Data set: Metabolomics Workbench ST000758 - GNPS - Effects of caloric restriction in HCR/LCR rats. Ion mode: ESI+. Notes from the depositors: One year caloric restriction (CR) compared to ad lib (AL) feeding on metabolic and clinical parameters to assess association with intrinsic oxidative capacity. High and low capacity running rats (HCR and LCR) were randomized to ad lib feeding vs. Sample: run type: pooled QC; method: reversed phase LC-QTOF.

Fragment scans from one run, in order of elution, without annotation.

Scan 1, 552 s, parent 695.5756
{"masses": [309.241,327.240,369.351,579.535,580.537,660.595,695.579],
 "heights": [41,63,265,13,428,17,1000]}

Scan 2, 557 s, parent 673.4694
{"masses": [303.228,304.237,358.342,369.354,370.356,371.358,638.615,640.629],
 "heights": [50,55,206,191,410,304,1000,49]}

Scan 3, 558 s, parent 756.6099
{"masses": [337.243,355.253,397.294,416.306,696.581,714.593,756.604],
 "heights": [124,56,22,13,311,31,1000]}

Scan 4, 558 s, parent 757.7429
{"masses": [100.113,184.071,337.242,338.243,355.249,356.254,397.292,417.303,637.534,696.602,697.587,715.610,757.738],
 "heights": [281,77,344,299,127,95,58,57,35,34,997,56,1000]}

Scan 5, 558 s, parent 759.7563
{"masses": [102.128,124.999,184.074,185.076,337.244,696.592,697.572,699.591,759.753],
 "heights": [570,47,1000,145,47,31,48,78,755]}

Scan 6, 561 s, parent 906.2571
{"masses": [147.065,207.032,221.085,225.042,239.095,266.999,281.051,295.103,299.061,341.018,355.069,359.028,369.121,400.984,415.036,429.087,489.054,503.106,577.122,651.141,889.228,903.340,906.253],
 "heights": [18,30,129,22,18,28,142,61,40,159,412,44,28,31,57,563,32,84,34,37,70,35,1000]}

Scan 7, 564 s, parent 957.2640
{"masses": [59.064,69.046,88.114,429.370,445.365,657.490,897.537,921.770,957.268],
 "heights": [7,59,6,14,5,8,7,10,1000]}

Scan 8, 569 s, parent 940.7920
{"masses": [285.221,577.515,603.531,621.484,623.500,625.520,905.754,940.787],
 "heights": [62,90,473,46,148,35,1000,935]}

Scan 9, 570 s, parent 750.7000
{"masses": [88.113,451.386,453.385,463.379,465.387,467.415,477.394,479.404,491.411,493.423,505.424,521.453,549.485,561.476,561.510,563.496,563.506,575.487,577.517,589.506,715.639],
 "heights": [1000,71,166,89,61,49,270,148,124,66,85,104,739,64,46,61,48,64,117,51,51]}

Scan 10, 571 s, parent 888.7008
{"masses": [277.216,279.234,339.288,543.446,551.499,567.433,569.455,573.471,573.498,575.501,577.516,589.477,591.502,597.479,599.502,601.513,603.535,615.494,617.512,621.470,853.721,871.667,871.733],
 "heights": [94,30,32,67,77,46,108,42,33,465,309,380,209,114,34,77,80,673,51,43,130,34,1000]}

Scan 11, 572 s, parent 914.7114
{"masses": [277.214,285.219,311.257,569.453,577.518,595.469,597.489,599.501,601.516,603.531,613.479,615.496,617.513,621.483,623.497,641.516,643.465,879.738,897.752],
 "heights": [75,54,53,83,312,267,103,129,239,302,88,715,305,49,111,51,52,613,1000]}

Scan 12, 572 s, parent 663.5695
{"masses": [147.116,161.133,277.217,295.226,369.350,495.261,607.389,663.565],
 "heights": [32,34,108,310,1000,59,44,651]}

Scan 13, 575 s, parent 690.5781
{"masses": [137.132,149.138,177.092,191.182,219.139,261.222,273.178,273.261,303.233,321.243,413.321,453.343,481.368,575.483,591.484,655.619,655.664,672.613,673.507,673.543,690.579],
 "heights": [6,27,19,67,22,16,8,16,8,26,79,177,11,23,36,56,50,51,127,139,1000]}

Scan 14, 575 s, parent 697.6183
{"masses": [59.063,369.352,370.362,370.380,580.559,582.554,600.470,697.619],
 "heights": [28,93,46,70,58,452,251,1000]}

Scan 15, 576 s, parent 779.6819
{"masses": [221.049,222.049,237.042,473.316,474.338,490.325,492.346,573.495,578.516,726.621,732.585,744.623,761.752,762.631,762.678,769.614,769.633],
 "heights": [59,52,86,113,69,42,72,42,57,57,113,1000,36,334,65,46,73]}

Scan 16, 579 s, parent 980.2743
{"masses": [147.065,149.044,207.032,221.084,225.042,239.095,266.999,281.051,295.103,299.061,326.967,341.018,355.070,359.029,369.122,400.984,415.036,429.088,475.001,489.053,503.106,577.122,651.144,725.163,963.251,963.725,977.125,980.273],
 "heights": [19,15,26,114,20,18,17,209,62,72,13,118,274,34,43,17,89,377,13,19,354,16,14,19,94,28,35,1000]}

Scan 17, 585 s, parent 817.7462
{"masses": [243.210,261.221,262.225,517.424,518.426,519.439,520.443,521.454,522.458,543.439,544.440,545.455,546.457,547.469,548.473,571.469,572.473,573.484,574.489,575.501,576.505,599.500,600.505,601.518,602.520,782.670,800.681,815.076],
 "heights": [33,77,40,204,352,567,1000,494,870,110,246,161,337,64,129,129,307,119,286,42,105,306,891,69,203,133,779,68]}

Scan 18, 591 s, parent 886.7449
{"masses": [88.114,313.277,549.484,551.505,573.483,575.500,577.517,599.497,599.523,601.521,603.537,613.471,627.537,851.706,869.720,886.737],
 "heights": [15,11,10,17,21,345,255,30,15,35,22,21,13,31,149,1000]}

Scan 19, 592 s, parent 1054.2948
{"masses": [147.066,149.046,207.033,221.085,225.043,239.096,267.000,281.052,295.104,299.063,326.967,341.019,355.070,359.029,369.123,400.985,415.038,429.089,489.055,503.108,577.126,799.179,1021.227,1037.268,1050.903,1054.291],
 "heights": [16,13,22,112,17,19,17,159,63,57,11,78,335,22,47,16,70,256,20,246,90,18,20,123,33,1000]}

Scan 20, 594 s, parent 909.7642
{"masses": [59.063,245.228,263.238,317.253,337.270,339.286,357.318,431.098,523.416,595.472,595.485,597.482,599.498,601.509,603.527,607.561,784.276,823.661,824.676,824.691,859.706,865.715,877.726,892.747,909.759],
 "heights": [45,7,12,7,23,6,9,11,7,11,10,189,183,42,23,10,15,18,50,12,6,9,37,16,1000]}

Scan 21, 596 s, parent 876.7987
{"masses": [88.114,102.129,184.073,214.258,551.511,564.506,575.513,577.513,596.474,596.577,603.499,603.523,603.550,622.495,789.608,789.642,841.818,859.740,859.796,873.788,876.792],
 "heights": [9,242,15,19,57,11,30,15,12,12,10,22,26,30,38,9,28,9,27,10,1000]}

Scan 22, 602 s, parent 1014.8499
{"masses": [88.113,200.240,550.487,575.523,599.516,601.514,603.526,615.485,894.039,952.668,954.688,954.717,955.663,955.692,997.652,997.686,997.768,1014.836],
 "heights": [99,8,7,10,22,35,131,32,13,18,164,42,22,9,23,44,66,1000]}

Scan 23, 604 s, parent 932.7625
{"masses": [264.265,269.228,311.239,325.272,337.278,585.476,587.497,599.503,601.492,603.540,610.586,611.498,612.609,613.481,613.521,623.509,628.597,633.499,635.490,637.519,647.490,897.759,914.824,914.870,915.726,915.789,925.731,932.763],
 "heights": [9,14,19,13,7,28,125,40,7,7,17,54,16,16,12,22,15,7,16,7,40,14,104,12,50,8,50,1000]}

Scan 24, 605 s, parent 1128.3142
{"masses": [147.066,149.045,207.032,221.084,225.043,239.095,266.999,281.051,295.103,299.062,341.018,355.069,359.028,369.122,400.984,415.036,429.087,489.054,503.106,577.124,651.143,873.198,1095.251,1111.284,1124.675,1128.307],
 "heights": [14,11,25,107,19,19,16,124,78,46,77,259,25,60,16,54,301,23,184,72,44,17,28,170,42,1000]}

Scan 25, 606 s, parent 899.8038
{"masses": [597.486,598.488,599.495,600.501,601.509,602.514,603.523,604.527,864.741,881.749,882.751,896.883],
 "heights": [38,182,441,737,927,897,401,313,94,33,1000,43]}

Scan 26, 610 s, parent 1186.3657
{"masses": [71.065,74.097,391.282,415.033,495.446,496.436,521.449,522.453,522.487,523.454,524.480,549.489,577.517,578.521,794.717,794.742,795.648,795.713,796.719,796.751,827.702,846.730,846.785,851.700,852.693,1125.915,1186.365],
 "heights": [11,51,12,9,22,25,35,8,11,9,11,46,11,11,134,41,13,224,23,22,17,17,14,7,7,16,1000]}

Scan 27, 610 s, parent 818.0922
{"masses": [184.072,252.262,518.500,518.531,519.440,520.540,545.455,545.491,601.506,782.704,800.779],
 "heights": [186,344,52,779,260,52,160,160,168,478,1000]}

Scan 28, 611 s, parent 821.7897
{"masses": [263.238,520.440,521.455,522.459,523.470,524.473,547.470,548.473,549.485,550.489,575.501,576.504,577.515,578.519,603.531,604.535,804.709,819.094],
 "heights": [34,43,321,522,523,858,563,1000,208,401,409,864,84,186,69,209,82,47]}

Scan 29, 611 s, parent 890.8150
{"masses": [88.114,575.500,577.513,579.530,603.532,605.550,617.507,873.744,890.807],
 "heights": [271,42,217,68,48,10,14,51,1000]}

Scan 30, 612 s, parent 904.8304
{"masses": [88.113,102.129,575.501,577.514,603.533,886.862,887.713,904.825],
 "heights": [18,339,11,10,14,16,17,1000]}

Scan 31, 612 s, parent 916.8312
{"masses": [88.114,601.516,603.532,605.548,899.765,916.824],
 "heights": [531,41,117,26,23,1000]}

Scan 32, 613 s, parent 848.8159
{"masses": [263.236,547.469,548.474,549.480,550.489,551.492,552.504,553.508,573.485,574.488,575.493,576.503,577.507,578.522,579.525,601.515,602.519,603.523,604.530,605.538,813.721,831.730,846.034],
 "heights": [37,155,482,766,887,922,112,121,227,738,1000,577,703,52,60,97,401,561,32,38,67,353,53]}

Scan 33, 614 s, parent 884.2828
{"masses": [263.237,543.479,563.503,573.483,575.497,577.513,579.820,580.827,581.833,585.484,586.581,587.501,589.521,597.481,599.499,601.514,603.525,611.496,611.875,612.879,613.518,613.881,837.747,855.737,866.827,867.738,872.769,884.277],
 "heights": [45,39,183,231,333,127,250,211,111,76,42,161,122,79,369,251,67,45,153,119,44,49,39,146,182,135,61,1000]}

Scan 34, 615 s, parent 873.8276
{"masses": [245.226,261.222,262.225,263.237,264.240,313.274,314.277,337.273,573.485,574.489,575.499,576.502,577.516,578.519,599.500,600.503,601.518,602.519,604.536,838.733,856.742,870.968],
 "heights": [34,67,35,102,52,59,33,43,379,550,753,1000,275,413,635,917,249,446,42,177,962,102]}

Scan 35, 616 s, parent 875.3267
{"masses": [573.487,574.489,575.497,576.504,577.508,578.514,579.524,580.522,599.499,600.505,601.509,602.514,603.524,604.529,839.731,857.748,858.749],
 "heights": [60,192,433,845,1000,396,154,37,139,507,723,309,143,45,33,341,236]}

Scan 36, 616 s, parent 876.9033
{"masses": [574.490,575.493,576.499,577.506,578.510,579.515,580.527,581.530,600.506,601.505,602.511,603.513,604.531,605.527,841.751,858.752,859.749],
 "heights": [79,198,595,831,1000,688,127,70,157,449,674,636,149,91,41,39,678]}

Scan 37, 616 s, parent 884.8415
{"masses": [203.179,264.269,269.227,287.237,313.272,339.285,537.485,551.503,561.484,563.501,565.512,575.504,585.487,586.590,587.499,589.515,597.485,599.499,601.522,611.500,613.520,625.515,866.828,867.736,877.723,881.920],
 "heights": [34,105,44,68,39,31,55,34,48,782,40,102,150,162,127,97,79,141,33,191,31,127,1000,268,109,43]}

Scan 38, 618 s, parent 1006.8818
{"masses": [88.114,102.129,429.378,600.494,601.498,602.510,872.770,946.747,1003.618,1006.872],
 "heights": [12,209,9,10,6,12,29,15,8,1000]}

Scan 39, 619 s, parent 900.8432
{"masses": [263.235,339.288,340.293,575.499,576.505,577.509,578.519,579.522,598.487,599.500,600.505,601.510,602.520,603.524,604.536,605.539,625.518,626.520,627.525,629.538,865.750,883.762,897.892],
 "heights": [33,37,31,56,120,136,49,45,51,282,751,1000,857,967,280,312,32,132,180,31,117,900,65]}

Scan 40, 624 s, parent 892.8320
{"masses": [88.113,577.521,579.534,589.517,599.511,601.518,605.546,614.632,827.635,827.666,845.668,857.703,875.712,875.751,889.953,892.825],
 "heights": [223,51,21,16,12,7,17,10,7,9,20,25,11,10,15,1000]}

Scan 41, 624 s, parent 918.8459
{"masses": [88.114,612.884,613.891,614.894,918.841],
 "heights": [321,76,1000,308,589]}

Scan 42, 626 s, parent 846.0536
{"masses": [184.075,252.263,369.351,544.543,546.563,547.463,548.476,572.576,575.513,758.565,758.600,828.824],
 "heights": [220,36,311,80,226,53,80,109,137,1000,31,197]}

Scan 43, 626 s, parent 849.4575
{"masses": [548.473,549.487,550.491,551.502,552.506,575.502,576.506,577.518,578.521,603.532,604.537,832.742],
 "heights": [33,271,402,373,526,698,1000,157,272,68,119,41]}

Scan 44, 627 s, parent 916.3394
{"masses": [610.872,611.878,612.885,613.891,614.894,916.335],
 "heights": [112,862,803,400,47,1000]}

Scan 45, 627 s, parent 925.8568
{"masses": [203.179,269.226,270.228,287.237,288.241,313.256,337.274,339.289,340.292,341.304,577.517,578.520,602.521,603.532,604.537,605.547,606.550,623.501,624.506,625.515,626.521,627.531,628.537,651.533,652.535,890.764,908.775,922.820],
 "heights": [69,64,32,98,56,35,38,65,37,56,218,326,44,561,1000,41,80,113,258,157,415,118,236,70,179,41,538,49]}

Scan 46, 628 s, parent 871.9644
{"masses": [81.073,184.075,184.084,219.218,572.572,573.501,574.491,574.586,574.610,575.512,576.499,577.513,598.593,599.499,599.522,600.620,601.525,784.550,784.585,854.827],
 "heights": [59,199,44,72,526,156,426,468,39,508,78,352,279,77,159,120,40,91,1000,143]}

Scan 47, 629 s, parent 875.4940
{"masses": [263.237,264.240,265.252,313.273,339.289,573.485,574.490,575.500,576.504,577.516,578.519,601.516,602.520,603.534,604.534,840.749,857.752,858.760,872.972],
 "heights": [78,33,45,47,41,33,53,920,912,878,881,945,1000,121,212,77,37,406,71]}

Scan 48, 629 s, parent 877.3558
{"masses": [575.501,576.505,577.511,578.519,579.524,580.528,601.517,602.521,603.525,604.529,605.541,859.761,860.766],
 "heights": [205,697,1000,828,764,192,177,676,921,305,72,140,76]}

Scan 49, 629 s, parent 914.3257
{"masses": [608.859,609.866,610.873,611.879,612.885,613.890,895.866,914.326],
 "heights": [32,330,376,290,156,62,66,1000]}

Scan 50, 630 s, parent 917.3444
{"masses": [611.879,612.885,613.892,614.895,917.343],
 "heights": [113,916,625,67,1000]}

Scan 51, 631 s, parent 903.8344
{"masses": [577.512,578.519,579.523,580.528,600.503,601.512,602.518,603.525,604.531,605.539,606.543,607.556,608.563,628.532,629.541,630.542,868.772,886.780,900.908],
 "heights": [43,90,103,64,112,301,597,902,1000,627,537,72,47,55,131,140,64,512,42]}
